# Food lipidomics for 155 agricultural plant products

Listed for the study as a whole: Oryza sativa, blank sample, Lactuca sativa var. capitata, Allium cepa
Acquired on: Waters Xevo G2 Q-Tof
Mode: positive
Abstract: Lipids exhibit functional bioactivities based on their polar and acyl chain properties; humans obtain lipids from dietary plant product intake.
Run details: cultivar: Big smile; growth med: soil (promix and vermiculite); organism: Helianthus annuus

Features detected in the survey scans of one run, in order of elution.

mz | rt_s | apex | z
111.090 | 554 | 6.9e2 | -
715.516 | 554 | 5.7e2 | -
1081.720 | 554 | 5.5e2 | 1
879.833 | 554 | 4.2e2 | -
780.556 | 554 | 3.6e2 | -
829.773 | 554 | 3.4e2 | 1
747.595 | 554 | 8.0e2 | -
872.585 | 554 | 8.0e2 | -
688.487 | 554 | 6.5e2 | -
1083.693 | 554 | 5.9e2 | 1
967.802 | 554 | 4.6e2 | -
713.488 | 554 | 4.6e2 | -
1009.897 | 554 | 3.5e2 | -
395.366 | 555 | 5.0e2 | -
696.464 | 555 | 3.6e2 | -
1021.865 | 555 | 3.5e2 | -
575.497 | 555 | 3.7e2 | -
170.132 | 555 | 8.4e2 | -
1050.939 | 555 | 8.3e2 | -
710.484 | 555 | 3.9e2 | -
747.608 | 555 | 7.8e2 | 1
680.637 | 555 | 5.0e2 | -
853.803 | 555 | 4.7e2 | -
998.879 | 555 | 4.1e2 | -
392.287 | 555 | 4.0e2 | -
1004.841 | 555 | 3.8e2 | -
1070.927 | 555 | 3.6e2 | -
429.374 | 555 | 3.2e2 | -
982.879 | 556 | 4.9e2 | -
673.475 | 556 | 4.1e2 | -
392.295 | 556 | 3.7e2 | -
610.655 | 556 | 3.4e2 | -
1035.893 | 556 | 1.1e3 | -
832.736 | 556 | 1.0e3 | -
695.450 | 557 | 3.6e2 | -
959.804 | 557 | 4.9e2 | -
1036.871 | 557 | 3.8e2 | -
167.035 | 557 | 3.5e2 | -
1050.927 | 558 | 1.1e3 | -
833.706 | 558 | 8.1e2 | -
